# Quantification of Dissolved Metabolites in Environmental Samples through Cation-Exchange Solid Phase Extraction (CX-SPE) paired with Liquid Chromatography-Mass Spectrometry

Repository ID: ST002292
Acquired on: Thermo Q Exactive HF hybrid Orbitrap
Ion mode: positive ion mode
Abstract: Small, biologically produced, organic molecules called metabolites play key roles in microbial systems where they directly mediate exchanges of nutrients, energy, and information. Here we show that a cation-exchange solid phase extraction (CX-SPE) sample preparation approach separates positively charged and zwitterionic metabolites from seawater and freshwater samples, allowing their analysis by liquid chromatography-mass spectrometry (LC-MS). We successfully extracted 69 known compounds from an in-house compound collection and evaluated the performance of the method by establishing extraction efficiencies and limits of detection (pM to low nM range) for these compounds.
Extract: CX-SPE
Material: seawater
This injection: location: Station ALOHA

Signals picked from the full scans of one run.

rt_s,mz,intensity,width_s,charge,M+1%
706,87.092,7.6e5,4,-,-
706,73.077,5.7e5,6,-,-
706,111.092,3.0e5,5,-,-
706,75.056,2.0e5,22,-,-
710,76.040,1.9e5,15,-,-
713,148.061,4.3e5,16,1,6
718,87.092,2.0e5,6,-,-
725,60.058,5.0e5,21,-,-
745,87.092,1.2e6,4,-,-
745,73.077,8.0e5,4,-,-
745,60.058,5.2e5,18,-,-
745,111.092,3.7e5,4,-,-
745,85.077,2.5e5,4,-,-
756,60.058,5.2e5,4,-,-
759,399.128,1.7e5,11,-,-
760,60.058,5.6e5,8,-,-
761,377.146,1.2e6,12,-,-
761,179.035,1.8e5,312,-,-
762,372.191,9.6e5,12,-,-
768,189.005,3.2e5,12,1,5
768,167.023,1.9e5,12,-,-
769,173.031,2.5e5,12,-,-
770,60.058,4.7e5,5,-,-
770,87.092,4.1e5,12,-,-
773,60.058,4.6e5,9,-,-
784,87.092,3.0e5,8,-,-
787,75.056,1.8e5,99,-,-
824,62.982,3.1e5,223,-,-
830,60.058,5.0e5,50,-,-
845,87.092,5.1e5,4,-,-
845,101.071,2.3e5,87,-,-
847,128.954,2.0e6,153,-,-
847,144.928,2.0e5,147,-,-
850,234.918,2.1e5,86,-,-
850,164.921,1.8e5,45,-,-
860,268.947,2.4e5,20,-,-
863,104.071,2.2e5,126,-,-
864,60.065,2.0e6,816,-,-
864,60.058,5.9e5,15,-,-
865,246.965,1.1e6,16,1,7
866,319.107,4.6e6,12,1,12
866,470.941,7.1e5,13,1,17
866,448.959,2.1e5,13,1,17
867,73.077,3.0e5,4,-,-
867,87.092,2.8e5,4,-,-
868,287.991,4.5e5,15,1,11
868,72.081,2.2e5,80,1,6
868,75.056,1.9e5,63,-,-
869,60.058,6.0e5,7,-,-
870,62.061,3.2e5,521,-,-
879,156.949,1.7e5,13,-,-
884,60.058,5.4e5,8,-,-
885,164.921,6.7e5,15,-,-
888,60.058,5.5e5,6,-,-
889,284.870,1.7e5,12,-,-
890,382.837,2.6e5,9,-,-
891,184.949,2.0e5,10,-,-
892,257.092,4.9e5,9,1,7
893,60.058,6.2e5,11,-,-
894,87.092,3.2e5,4,-,-
897,133.028,4.3e5,10,-,-
898,137.983,3.5e5,14,-,-
899,215.081,2.9e6,13,-,-
904,142.939,7.3e5,37,-,-
905,270.148,1.9e6,13,1,9
905,262.888,6.5e5,24,-,-
907,284.870,2.3e5,19,-,-
910,164.921,7.3e5,83,-,-
911,204.913,2.2e5,124,-,-
918,87.092,3.1e5,7,-,-
918,60.058,4.7e5,7,-,-
924,60.058,5.5e5,4,-,-
930,60.058,5.2e5,7,-,-
940,60.058,5.6e5,15,-,-
946,87.092,2.8e5,4,-,-
951,60.058,5.2e5,4,-,-
954,60.058,5.6e5,14,-,-
995,153.090,1.7e5,388,-,-
1001,60.058,6.2e5,41,-,-
1021,60.058,5.9e5,28,-,-
1051,60.058,6.2e5,65,-,-
1070,60.045,1.9e6,321,-,-
1113,60.058,6.3e5,191,-,-
1173,87.092,1.7e5,4,-,-
1242,144.928,2.2e5,373,-,-
1243,128.954,2.7e6,351,-,-
1243,234.918,3.5e5,234,-,-
1243,168.946,2.6e5,247,-,-
1271,62.983,3.7e5,384,-,-
1274,179.035,2.1e5,245,-,-
1288,93.022,1.8e5,305,-,-
1292,85.077,2.9e6,3,-,-
1292,87.092,2.8e6,3,-,-
1292,111.092,1.2e6,3,-,-
1292,103.087,8.6e5,3,-,-
1292,126.103,6.9e5,3,-,-
1292,96.056,3.6e5,4,-,-
1292,109.076,3.1e5,4,-,-
1292,113.108,2.7e5,4,-,-
1292,100.087,2.6e5,3,-,-
1292,99.092,2.5e5,3,-,-
1292,89.072,2.4e5,4,-,-
1292,142.098,1.9e5,3,-,-
1292,115.087,1.8e5,4,-,-
1292,151.098,1.7e5,3,-,-
1293,127.087,1.8e5,4,-,-
1293,128.082,1.8e5,4,-,-
